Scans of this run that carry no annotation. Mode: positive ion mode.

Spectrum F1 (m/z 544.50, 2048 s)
strong (>30%): 405.381 432.355 544.499
medium (5-30%): 140.127 406.392 431.355 433.371 488.158 489.250 501.278 526.360 527.381
weak (<5%): 293.280

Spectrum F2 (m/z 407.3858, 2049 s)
strong (>30%): 95.085 109.101 123.116 137.132 151.147
medium (5-30%): 97.100 99.080 107.085 111.116 121.101 125.131 127.111 135.116 136.972 149.132 163.147 165.163 177.163 191.179 349.345 365.376 389.373

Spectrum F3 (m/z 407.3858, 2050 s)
strong (>30%): 389.352 407.388
medium (5-30%): 95.103 109.069 123.112 137.110 151.146 165.146 179.175 295.091 349.355 351.269 371.379
weak (<5%): 111.103 183.045 191.234 193.225 276.963 291.287 347.396 365.371 390.448

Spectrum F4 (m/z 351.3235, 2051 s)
strong (>30%): 95.085 97.100 109.101 111.116 113.059 123.116 137.132 141.090 151.147 165.127 165.163 179.142 179.179 183.137 333.314 351.321
medium (5-30%): 137.095 193.158 207.173 221.189 249.220 315.303

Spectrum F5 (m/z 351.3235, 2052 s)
strong (>30%): 333.357
medium (5-30%): 123.134 137.140 151.130 165.156 179.155 183.136 193.211 197.170 207.187 211.216 221.204 225.155 235.261 239.233 249.205 253.233 267.251 281.264 295.335 315.323
weak (<5%): 109.092

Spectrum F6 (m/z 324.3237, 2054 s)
strong (>30%): 324.325
medium (5-30%): 95.085 109.101 307.298
weak (<5%): 93.069 97.064 97.101 99.080 107.085 111.080 111.116 121.101 123.116 125.096 135.116 137.132 139.111 149.132 163.147 282.314 283.318 289.288

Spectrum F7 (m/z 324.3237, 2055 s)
strong (>30%): 289.348 307.312
medium (5-30%): 69.021 95.114 97.116 123.156 135.091 149.188 163.142 177.208 257.223 267.307 280.205 283.329 293.316 308.373
weak (<5%): 121.160 139.130 151.067 255.270 279.346 290.337

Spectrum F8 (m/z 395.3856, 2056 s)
strong (>30%): 95.085 97.100 109.101 111.116 123.116 137.132 151.147
medium (5-30%): 107.085 121.100 125.132 127.111 135.116 149.132 163.147 165.163 177.163 191.178 211.205 267.267 335.329 377.376 395.388

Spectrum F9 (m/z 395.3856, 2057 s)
strong (>30%): 377.346
medium (5-30%): 97.101 109.147 111.070 123.143 137.162 151.135 165.125 179.216 193.234 233.216 267.298 335.256 337.365 351.374 354.409 359.345 378.246
weak (<5%): 95.129 149.121 225.229 321.352

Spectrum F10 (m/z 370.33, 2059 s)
strong (>30%): 352.340
medium (5-30%): 328.321 334.304
weak (<5%): 335.374 353.396

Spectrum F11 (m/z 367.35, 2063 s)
strong (>30%): 349.367
medium (5-30%): 95.046 97.113 109.083 123.152 125.137 149.120 151.189 181.191 191.179 291.293 309.320 311.363 350.399
weak (<5%): 139.186 165.145 177.116 283.328 293.314 307.288 340.396

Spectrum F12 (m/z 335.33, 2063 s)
strong (>30%): 335.332
medium (5-30%): 95.085 109.101 111.116 123.116 125.096 149.132 167.142 191.178 317.319
weak (<5%): 97.064 97.101 107.085 121.101 125.132 135.116 137.132 139.111 151.148 163.147 165.163 177.163

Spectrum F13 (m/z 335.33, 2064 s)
strong (>30%): 95.094 109.131 123.105 125.167 137.143 149.132 167.194 191.196 233.275 277.303
medium (5-30%): 81.074 111.060 113.129 135.169 139.130 151.125 163.204 181.189 207.239 221.225 251.287 289.274

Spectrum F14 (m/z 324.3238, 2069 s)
strong (>30%): 279.137 282.337 289.298 307.328
medium (5-30%): 85.075 95.090 125.123 198.188 240.255 266.328 306.288
weak (<5%): 86.054 142.091 165.186 184.177

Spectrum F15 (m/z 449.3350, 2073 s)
strong (>30%): 431.419
medium (5-30%): 123.095 151.134 165.214 389.354 391.429 393.323 413.435 421.518
weak (<5%): 109.111 291.203 375.418 403.452 432.394

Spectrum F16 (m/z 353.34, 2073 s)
strong (>30%): 95.085 97.100 109.101 111.116 123.116 125.095 137.132 149.132 151.147 191.179 335.330
medium (5-30%): 107.085 121.101 125.132 127.111 135.116 163.147 165.163 167.143 177.163 277.288 317.320

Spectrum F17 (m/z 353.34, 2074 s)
strong (>30%): 317.325 335.315
medium (5-30%): 109.051 111.140 123.101 125.168 137.065 149.106 151.114 167.147 177.216 191.147 193.194 233.200 297.260 336.282
weak (<5%): 121.094 139.185 163.139 195.088 205.244 279.286

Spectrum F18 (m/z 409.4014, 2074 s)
strong (>30%): 95.085 97.101 109.101 111.116 123.116 137.132 151.147
medium (5-30%): 99.080 107.085 121.101 125.132 127.111 135.116 141.127 149.132 163.147 165.163 177.164 179.179 191.178 353.258 391.393

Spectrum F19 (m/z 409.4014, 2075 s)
strong (>30%): 391.359
medium (5-30%): 123.079 125.163 137.162 151.120 179.213 193.127 349.314 353.230 382.454 392.309
weak (<5%): 139.169 153.199 181.230 205.239 207.197 233.284 267.234 297.195 335.386 363.385 365.441

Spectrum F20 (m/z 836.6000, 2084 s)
strong (>30%): 227.174 651.584
medium (5-30%): 819.545
weak (<5%): 487.331

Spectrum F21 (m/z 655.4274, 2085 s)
strong (>30%): 543.498 597.663 637.598 638.446
medium (5-30%): 341.357 395.322 446.368 507.597 525.508 529.586 539.545 567.515 578.319 579.699 581.423 596.649 599.396 610.581 636.976 646.344 647.021 647.683

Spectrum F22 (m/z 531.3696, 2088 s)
strong (>30%): 475.312 513.436
medium (5-30%): 419.186 457.396 473.466 474.412 475.993 486.361 514.475
weak (<5%): 325.210 459.331 489.456 495.375 503.562 512.347

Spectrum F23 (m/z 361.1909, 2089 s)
strong (>30%): 305.129 361.191
medium (5-30%): 249.067

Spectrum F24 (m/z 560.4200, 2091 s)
strong (>30%): 473.385 504.437 515.443 542.607 543.475
medium (5-30%): 255.267 311.348 399.302 413.298 419.376 441.361 448.316 476.343 498.440 499.692 502.471 503.521 514.615 517.480 525.432 528.452 541.837

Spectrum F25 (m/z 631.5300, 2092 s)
strong (>30%): 476.402 631.529
medium (5-30%): 363.272 364.277 431.335 432.338 433.341 475.398 477.405 518.400 519.403 544.462 545.466
weak (<5%): 140.106 365.280 389.285 488.401 501.413 502.415 517.393 558.479 559.486

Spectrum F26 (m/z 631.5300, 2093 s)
strong (>30%): 518.500 519.433
medium (5-30%): 431.355 432.404 433.384 476.477 488.468 517.550 544.530 545.515
weak (<5%): 462.378 477.449 489.476

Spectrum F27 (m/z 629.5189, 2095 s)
strong (>30%): 517.396 629.521
medium (5-30%): 431.335 475.398 543.460
weak (<5%): 363.273 461.333 487.398 614.498

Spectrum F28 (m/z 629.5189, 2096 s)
strong (>30%): 517.382
medium (5-30%): 431.314 487.425 543.488
weak (<5%): 364.305 461.377 518.072

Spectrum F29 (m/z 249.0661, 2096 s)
strong (>30%): 231.242
medium (5-30%): 109.141 118.108 127.162 165.167 175.104 176.089 179.174 189.039 191.237 203.214 221.236
weak (<5%): 121.158 124.003 125.158 133.174 139.120 155.091 213.182 232.081

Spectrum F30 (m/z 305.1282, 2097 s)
strong (>30%): 249.057
weak (<5%): 287.259

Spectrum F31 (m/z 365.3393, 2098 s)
strong (>30%): 95.085 109.101 113.059 123.080 123.116 137.096 137.132 151.148 155.106 165.163 347.329 365.340
medium (5-30%): 97.101 111.116 127.075 141.091 151.111 165.127 169.122 179.143 179.179 197.153

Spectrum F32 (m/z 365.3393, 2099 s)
strong (>30%): 319.362 347.334
medium (5-30%): 123.110 137.122 151.148 165.168 169.152 179.177 183.128 197.155 207.227 211.154 225.178 235.263 239.211 253.220 267.240 281.230 291.246 295.269 309.238 329.353

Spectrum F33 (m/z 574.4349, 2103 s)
strong (>30%): 516.468 518.507 529.429 556.441 557.448
medium (5-30%): 227.262 255.267 309.327 461.728 462.493 473.282 475.442 489.535 500.383 514.600 515.576 517.521 528.792 538.853 539.528 558.743 565.826

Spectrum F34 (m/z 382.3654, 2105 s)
strong (>30%): 354.400 364.346
medium (5-30%): 282.325 284.289 312.362 322.349 323.353 324.341 340.395 365.368
weak (<5%): 270.265 298.346 327.302 337.406 346.390 352.400

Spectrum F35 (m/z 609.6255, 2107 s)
strong (>30%): 312.364
medium (5-30%): 298.320 355.089 553.378 591.511 592.568
weak (<5%): 554.407

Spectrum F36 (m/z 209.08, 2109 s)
strong (>30%): 149.049 166.989 191.100
medium (5-30%): 139.144 151.153

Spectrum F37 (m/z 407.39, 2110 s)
strong (>30%): 389.372
medium (5-30%): 109.054 123.068 137.166 165.116 295.146 349.309 351.303 371.372 390.381
weak (<5%): 179.227 183.071 193.173 233.284 277.233 293.233 319.220 347.430 363.381 365.415

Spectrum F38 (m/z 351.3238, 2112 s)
strong (>30%): 95.085 97.101 109.101 111.116 123.116 137.132 151.147 165.163 179.179 183.137 333.314 351.321
medium (5-30%): 113.059 137.095 141.091 151.111 165.127 179.143 207.174 221.189 249.221 315.303

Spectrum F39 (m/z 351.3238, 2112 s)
strong (>30%): 333.319
medium (5-30%): 109.091 123.095 137.172 151.118 165.138 179.150 183.142 193.140 197.141 207.192 211.151 221.173 225.161 239.195 249.237 253.196 267.222 281.328 295.251 305.296 315.323

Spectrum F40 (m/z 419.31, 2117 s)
strong (>30%): 127.064 275.108 293.100 363.184 401.328
medium (5-30%): 85.091 141.141 148.995 167.056 261.181 273.877 279.166 289.252 307.281 361.235 362.212 402.331
weak (<5%): 110.916 191.202 251.179 383.302

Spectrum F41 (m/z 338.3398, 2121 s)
strong (>30%): 303.353 321.372
medium (5-30%): 240.224 254.264
weak (<5%): 184.213 198.245 212.167 226.221 268.290 282.337 320.391

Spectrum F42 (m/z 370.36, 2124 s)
strong (>30%): 352.369
medium (5-30%): 314.336 334.341 335.392 353.304
weak (<5%): 296.350 325.313 342.280

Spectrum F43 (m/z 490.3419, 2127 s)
strong (>30%): 434.212 472.317 473.250
medium (5-30%): 329.218 378.343 432.418 433.265 454.312 455.262
weak (<5%): 474.213

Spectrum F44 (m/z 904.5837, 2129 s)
strong (>30%): 227.170 283.270 874.476 886.741 887.800
medium (5-30%): 255.273 286.999 311.324 513.491 526.463 605.497 666.380 719.698 724.586 746.596 799.601 805.634 817.676 818.990 819.743 844.504 852.223

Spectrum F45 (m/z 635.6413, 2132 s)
strong (>30%): 523.258 579.320
medium (5-30%): 184.072 467.195
weak (<5%): 220.020 274.102 390.099

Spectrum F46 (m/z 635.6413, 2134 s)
strong (>30%): 338.371 579.347
medium (5-30%): 298.359 523.340 580.419 617.580 618.604
weak (<5%): 255.316 575.474 577.585

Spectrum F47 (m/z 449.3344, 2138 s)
strong (>30%): 431.376
medium (5-30%): 123.104 151.150 193.220 389.420 391.320 403.343 413.343 432.438
weak (<5%): 111.131 137.181 149.107 221.184 291.272 309.216 337.121 393.236

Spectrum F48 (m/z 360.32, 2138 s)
strong (>30%): 305.129 360.323
medium (5-30%): 249.066
weak (<5%): 98.051 192.074 224.891 305.891

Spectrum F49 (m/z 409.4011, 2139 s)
strong (>30%): 391.407
medium (5-30%): 95.117 97.133 109.138 111.133 123.094 137.118 151.140 193.188 207.190 353.389 365.395 373.414
weak (<5%): 153.201 191.187 233.251 249.205 267.266 349.322 351.355 392.467

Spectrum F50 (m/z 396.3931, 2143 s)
strong (>30%): 378.375
medium (5-30%): 154.184 298.288 315.307 327.245 336.349 338.405 350.406 352.411 354.411 360.373 368.384 379.277
weak (<5%): 137.131 151.162 234.261 242.306 294.351 309.330 340.383 351.385 364.393

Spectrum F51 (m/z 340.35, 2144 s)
strong (>30%): 305.345 323.365 340.352
medium (5-30%): 296.370
weak (<5%): 256.273 304.366

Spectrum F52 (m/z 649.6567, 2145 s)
strong (>30%): 312.330 338.368
medium (5-30%): 589.734 631.582
weak (<5%): 184.178 339.998 593.463 632.609

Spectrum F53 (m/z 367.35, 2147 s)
strong (>30%): 331.299 349.346
medium (5-30%): 97.129 109.083 111.095 123.098 137.128 149.130 163.149 181.117 191.238 309.216 311.271 350.322
weak (<5%): 139.148 179.120 207.232 227.223 233.114 267.288 283.317 321.381

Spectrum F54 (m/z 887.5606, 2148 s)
strong (>30%): 627.540
medium (5-30%): 283.076 341.204 796.474 800.537 801.765 869.540 870.533
weak (<5%): 227.184 256.204 269.245 284.042 496.417 605.559 702.630 704.326 828.257

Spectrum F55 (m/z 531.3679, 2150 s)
strong (>30%): 475.456 513.413
medium (5-30%): 457.427 471.353 473.492 474.819 485.508 486.443 489.439 495.592 496.392 512.587 514.497
weak (<5%): 123.106 331.357 403.463 419.422 487.361

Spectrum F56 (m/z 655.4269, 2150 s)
strong (>30%): 543.397
medium (5-30%): 95.085 109.102 123.040 134.072 155.189 218.208 253.020 303.138 311.250 475.388 501.400 599.432 628.278 639.233

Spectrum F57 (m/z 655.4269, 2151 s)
strong (>30%): 543.421 637.536
medium (5-30%): 181.166 311.298 355.174 381.093 389.303 449.438 463.526 475.535 487.439 529.360 539.441 567.564 574.617 581.560 595.509 597.692 599.405 627.485 638.357 647.208

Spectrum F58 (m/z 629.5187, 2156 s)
strong (>30%): 517.395 629.520
medium (5-30%): 431.335 475.398 543.459
weak (<5%): 363.273 461.333 487.397 614.498

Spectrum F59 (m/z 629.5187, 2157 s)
strong (>30%): 517.396
medium (5-30%): 431.346 487.411 543.462
weak (<5%): 364.282 461.312

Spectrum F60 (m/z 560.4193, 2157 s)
strong (>30%): 473.396 542.495 543.472
medium (5-30%): 227.237 417.375 430.366 448.485 472.358 475.513 476.372 500.512 501.513 502.416 503.318 504.460 515.377 517.526 520.092 524.581 525.407 541.465 552.142

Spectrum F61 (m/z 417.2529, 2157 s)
strong (>30%): 361.191
medium (5-30%): 305.129 417.254

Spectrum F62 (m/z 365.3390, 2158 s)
strong (>30%): 95.085 97.101 109.101 113.059 123.080 123.116 137.096 137.132 151.148
medium (5-30%): 107.085 109.064 111.080 111.116 121.101 127.075 141.090 151.111 155.106 165.127 165.163 179.143 365.341

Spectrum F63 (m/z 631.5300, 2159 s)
strong (>30%): 631.527
medium (5-30%): 432.338 433.341 476.402 518.399 519.401
weak (<5%): 363.272 364.277 431.335 462.335 463.338 475.397 477.404 488.402 489.403 517.395 544.463 545.466 557.470 558.476 559.490 616.502

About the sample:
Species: Homo sapiens
Mass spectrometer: LTQ Orbitrap Velos
Preparation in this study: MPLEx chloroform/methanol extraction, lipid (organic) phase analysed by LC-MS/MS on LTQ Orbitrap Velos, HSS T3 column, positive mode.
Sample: time: 0 h; treatment: mock infection; extract: MPLEx chloroform phase (lipids); method: lipidomics, positive mode, HSS T3 column, LTQ Orbitrap Velos; material: primary human microvascular endothelial cells
Title: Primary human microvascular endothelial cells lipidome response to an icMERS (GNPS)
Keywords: omics, lipidomics, MERS-CoV
